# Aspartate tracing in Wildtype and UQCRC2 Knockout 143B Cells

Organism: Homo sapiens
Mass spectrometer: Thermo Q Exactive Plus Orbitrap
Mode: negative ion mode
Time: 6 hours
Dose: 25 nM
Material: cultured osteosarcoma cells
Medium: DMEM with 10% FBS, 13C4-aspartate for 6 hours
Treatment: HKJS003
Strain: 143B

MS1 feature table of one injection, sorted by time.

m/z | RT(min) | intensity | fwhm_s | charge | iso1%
196.928 | 10.62 | 3.4e4 | 51 | - | -
157.112 | 10.62 | 2.4e4 | 6 | - | -
274.872 | 10.65 | 2.0e5 | 50 | - | -
125.899 | 10.65 | 1.3e5 | 13 | - | -
216.915 | 10.65 | 7.7e4 | 51 | - | -
118.950 | 10.65 | 7.1e4 | 172 | - | -
312.891 | 10.65 | 4.9e4 | 27 | - | -
132.866 | 10.65 | 4.5e4 | 32 | - | -
226.941 | 10.65 | 4.3e4 | 32 | - | -
90.932 | 10.65 | 3.8e4 | 39 | - | -
143.034 | 10.65 | 2.7e4 | 9 | - | -
138.946 | 10.65 | 2.6e4 | 10 | - | -
374.846 | 10.65 | 2.6e4 | 29 | - | -
356.861 | 10.65 | 7.2e4 | 45 | - | -
446.009 | 10.65 | 2.3e4 | 47 | - | -
118.997 | 10.67 | 9.6e4 | 17 | - | -
139.006 | 10.67 | 6.4e4 | 28 | - | -
220.899 | 10.67 | 3.6e4 | 25 | - | -
275.872 | 10.67 | 3.2e4 | 54 | - | -
525.994 | 10.67 | 2.9e4 | 32 | - | -
78.965 | 10.67 | 2.5e4 | 22 | - | -
156.138 | 10.67 | 2.5e4 | 17 | - | -
135.893 | 10.67 | 2.3e4 | 10 | - | -
338.066 | 10.70 | 1.3e5 | 14 | - | -
276.895 | 10.70 | 4.8e4 | 51 | - | -
352.849 | 10.70 | 4.1e4 | 42 | 1 | 31
212.834 | 10.70 | 3.0e4 | 7 | - | -
98.023 | 10.72 | 1.8e5 | 10 | - | -
149.008 | 10.72 | 1.7e5 | 17 | - | -
122.035 | 10.72 | 4.5e4 | 6 | - | -
81.044 | 10.72 | 3.3e4 | 9 | - | -
123.080 | 10.72 | 3.2e4 | 19 | - | -
150.066 | 10.72 | 3.0e4 | 6 | - | -
176.889 | 10.72 | 2.7e4 | 16 | - | -
396.853 | 10.72 | 2.7e4 | 36 | - | -
201.149 | 10.72 | 2.3e4 | 10 | - | -
132.055 | 10.75 | 1.2e5 | 7 | - | -
125.899 | 10.75 | 8.9e4 | 6 | - | -
148.050 | 10.75 | 7.4e4 | 7 | - | -
120.055 | 10.75 | 4.1e4 | 15 | - | -
154.946 | 10.75 | 4.0e4 | 51 | - | -
82.040 | 10.75 | 3.7e4 | 7 | - | -
195.138 | 10.75 | 2.6e4 | 45 | - | -
186.077 | 10.75 | 2.6e4 | 6 | - | -
188.100 | 10.75 | 2.5e4 | 10 | - | -
229.180 | 10.75 | 2.3e4 | 10 | - | -
152.070 | 10.77 | 3.2e4 | 32 | - | -
655.109 | 10.77 | 2.8e4 | 19 | - | -
120.044 | 10.77 | 2.6e4 | 6 | - | -
615.156 | 10.79 | 2.9e4 | 16 | - | -
633.127 | 10.82 | 2.3e5 | 15 | - | -
669.060 | 10.82 | 1.6e5 | 16 | - | -
709.121 | 10.82 | 7.8e4 | 15 | - | -
649.100 | 10.82 | 3.7e4 | 16 | 1 | 32
304.060 | 10.82 | 3.4e4 | 20 | - | -
105.033 | 10.82 | 3.3e4 | 20 | - | -
166.086 | 10.82 | 2.4e4 | 6 | - | -
134.893 | 10.84 | 2.2e5 | 23 | - | -
614.155 | 10.84 | 1.5e5 | 13 | - | -
731.099 | 10.84 | 5.0e4 | 10 | - | -
765.040 | 10.84 | 2.9e4 | 13 | - | -
108.020 | 10.84 | 2.8e4 | 12 | - | -
671.056 | 10.84 | 2.7e4 | 16 | 1 | 46
634.130 | 10.85 | 5.9e4 | 16 | - | -
610.112 | 10.85 | 3.0e4 | 15 | - | -
236.023 | 10.87 | 1.4e5 | 13 | - | -
333.028 | 10.87 | 3.7e4 | 15 | - | -
246.062 | 10.87 | 2.9e4 | 10 | - | -
276.091 | 10.87 | 2.8e4 | 12 | - | -
82.040 | 10.87 | 2.8e4 | 6 | - | -
166.974 | 10.89 | 9.3e4 | 16 | - | -
141.054 | 10.89 | 4.5e4 | 95 | - | -
670.061 | 10.89 | 4.3e4 | 16 | - | -
255.246 | 10.89 | 4.2e4 | 51 | - | -
144.065 | 10.89 | 3.8e4 | 112 | - | -
198.892 | 10.89 | 2.3e4 | 9 | - | -
334.026 | 10.89 | 2.3e4 | 9 | - | -
275.088 | 10.90 | 2.2e5 | 15 | - | -
588.075 | 10.90 | 5.9e4 | 15 | - | -
244.952 | 10.92 | 2.4e4 | 13 | - | -
133.086 | 10.94 | 3.1e4 | 26 | - | -
198.113 | 10.94 | 3.0e4 | 15 | - | -
266.900 | 10.95 | 2.6e4 | 12 | - | -
125.899 | 10.97 | 1.1e5 | 12 | - | -
189.003 | 10.97 | 9.0e4 | 16 | - | -
157.129 | 10.97 | 6.4e4 | 18 | - | -
265.086 | 10.97 | 4.6e4 | 11 | - | -
168.980 | 10.97 | 4.0e4 | 15 | - | -
215.128 | 10.97 | 3.9e4 | 63 | - | -
262.076 | 10.97 | 3.6e4 | 16 | - | -
156.102 | 10.97 | 3.5e4 | 48 | - | -
243.062 | 10.97 | 3.4e4 | 16 | - | -
237.133 | 10.97 | 3.1e4 | 23 | - | -
127.002 | 10.97 | 3.0e4 | 12 | - | -
127.014 | 10.97 | 2.9e4 | 29 | - | -
273.001 | 10.97 | 2.6e4 | 14 | - | -
88.039 | 10.99 | 2.3e5 | 137 | - | -
141.091 | 10.99 | 2.2e5 | 57 | - | -
156.065 | 10.99 | 4.7e4 | 211 | - | -
92.024 | 10.99 | 4.6e4 | 13 | - | -
142.086 | 10.99 | 4.3e4 | 207 | - | -
136.050 | 10.99 | 4.3e4 | 9 | - | -
196.902 | 10.99 | 3.8e4 | 23 | - | -
93.000 | 10.99 | 3.7e4 | 9 | - | -
81.044 | 10.99 | 3.5e4 | 9 | - | -
165.054 | 10.99 | 3.0e4 | 38 | - | -
127.050 | 10.99 | 2.7e4 | 16 | - | -
94.036 | 11.01 | 2.3e5 | 233 | - | -
233.059 | 11.01 | 7.5e4 | 13 | - | -
148.050 | 11.01 | 6.2e4 | 4 | - | -
91.029 | 11.01 | 6.1e4 | 6 | - | -
134.035 | 11.01 | 4.8e4 | 6 | - | -
118.040 | 11.01 | 4.7e4 | 7 | - | -
108.020 | 11.01 | 3.2e4 | 7 | - | -
259.012 | 11.01 | 3.2e4 | 21 | - | -
124.050 | 11.01 | 2.9e4 | 10 | - | -
309.856 | 11.01 | 2.5e4 | 13 | - | -
140.034 | 11.01 | 2.4e4 | 9 | - | -
602.920 | 11.04 | 3.8e4 | 15 | - | -
136.995 | 11.04 | 3.0e4 | 23 | - | -
119.034 | 11.04 | 2.8e4 | 25 | - | -
345.034 | 11.04 | 2.8e4 | 12 | - | -
162.892 | 11.04 | 2.7e4 | 6 | - | -
251.070 | 11.04 | 9.4e4 | 13 | - | -
157.115 | 11.06 | 6.7e4 | 6 | - | -
192.910 | 11.06 | 4.8e4 | 35 | - | -
116.933 | 11.06 | 4.7e4 | 107 | - | -
273.883 | 11.06 | 3.2e4 | 19 | - | -
152.070 | 11.06 | 3.1e4 | 31 | - | -
346.982 | 11.06 | 2.8e4 | 12 | - | -
135.970 | 11.06 | 2.7e4 | 12 | - | -
211.169 | 11.06 | 2.5e4 | 16 | - | -
251.961 | 11.07 | 2.3e4 | 12 | - | -
275.017 | 11.09 | 2.1e5 | 20 | - | -
153.091 | 11.09 | 1.7e5 | 265 | - | -
88.987 | 11.09 | 1.2e5 | 16 | - | -
113.034 | 11.09 | 9.1e4 | 18 | - | -
504.929 | 11.09 | 8.9e4 | 20 | - | -
248.060 | 11.09 | 5.2e4 | 13 | 1 | 27
156.138 | 11.09 | 2.4e4 | 13 | - | -
485.971 | 11.09 | 1.2e5 | 16 | 1 | 11
269.039 | 11.09 | 3.0e4 | 12 | - | -
602.906 | 11.09 | 2.9e4 | 19 | 1 | 43
80.964 | 11.11 | 9.4e4 | 9 | - | -
136.039 | 11.11 | 3.7e4 | 55 | - | -
312.855 | 11.11 | 2.9e4 | 13 | - | -
187.107 | 11.11 | 2.8e4 | 13 | - | -
214.188 | 11.11 | 2.4e4 | 20 | - | -
504.944 | 11.12 | 3.6e4 | 20 | - | -
151.075 | 11.14 | 4.1e4 | 189 | - | -
108.020 | 11.14 | 3.7e4 | 7 | - | -
345.024 | 11.14 | 3.7e4 | 10 | - | -
556.910 | 11.14 | 2.6e4 | 35 | - | -
505.931 | 11.14 | 2.4e4 | 20 | - | -
442.017 | 11.14 | 6.6e4 | 19 | 1 | 14
458.948 | 11.14 | 4.3e4 | 48 | - | -
105.934 | 11.16 | 9.7e4 | 109 | - | -
99.018 | 11.16 | 3.3e4 | 34 | - | -
241.011 | 11.16 | 2.3e4 | 23 | - | -
157.128 | 11.18 | 6.4e4 | 6 | - | -
126.055 | 11.18 | 3.6e4 | 57 | - | -
133.064 | 11.18 | 3.5e4 | 53 | - | -
98.963 | 11.18 | 3.2e4 | 18 | - | -
93.000 | 11.18 | 3.2e4 | 19 | - | -
133.086 | 11.18 | 3.1e4 | 63 | - | -
372.984 | 11.18 | 3.0e4 | 16 | - | -
81.044 | 11.18 | 2.4e4 | 9 | - | -
296.820 | 11.18 | 2.3e4 | 26 | - | -
174.936 | 11.21 | 2.2e5 | 20 | - | -
196.884 | 11.21 | 1.4e5 | 19 | - | -
404.043 | 11.21 | 9.4e4 | 22 | - | -
148.050 | 11.21 | 6.8e4 | 12 | - | -
134.035 | 11.21 | 5.6e4 | 7 | - | -
107.043 | 11.21 | 4.4e4 | 10 | - | -
290.967 | 11.21 | 4.1e4 | 13 | - | -
236.893 | 11.21 | 3.8e4 | 15 | - | -
202.072 | 11.21 | 3.3e4 | 6 | - | -
478.922 | 11.21 | 3.2e4 | 34 | - | -
162.066 | 11.21 | 3.0e4 | 7 | - | -
252.914 | 11.21 | 2.7e4 | 24 | - | -
194.926 | 11.23 | 2.3e5 | 13 | - | -
360.970 | 11.23 | 1.7e5 | 32 | - | -
194.936 | 11.23 | 1.4e5 | 22 | - | -
120.055 | 11.23 | 8.7e4 | 10 | - | -
216.918 | 11.23 | 7.3e4 | 16 | - | -
118.040 | 11.23 | 6.6e4 | 9 | - | -
121.051 | 11.23 | 5.9e4 | 7 | - | -
122.035 | 11.23 | 5.8e4 | 7 | - | -
105.044 | 11.23 | 5.2e4 | 10 | - | -
136.050 | 11.23 | 4.9e4 | 7 | - | -
254.903 | 11.23 | 4.5e4 | 19 | - | -
133.051 | 11.23 | 3.9e4 | 7 | - | -
187.061 | 11.23 | 3.8e4 | 6 | - | -
191.027 | 11.23 | 3.6e4 | 7 | - | -
123.080 | 11.23 | 3.3e4 | 26 | - | -
186.084 | 11.23 | 3.1e4 | 6 | - | -
201.149 | 11.23 | 3.1e4 | 9 | - | -
168.989 | 11.23 | 2.7e4 | 18 | - | -
436.955 | 11.24 | 3.6e4 | 15 | - | -
339.992 | 11.26 | 1.4e5 | 23 | - | -
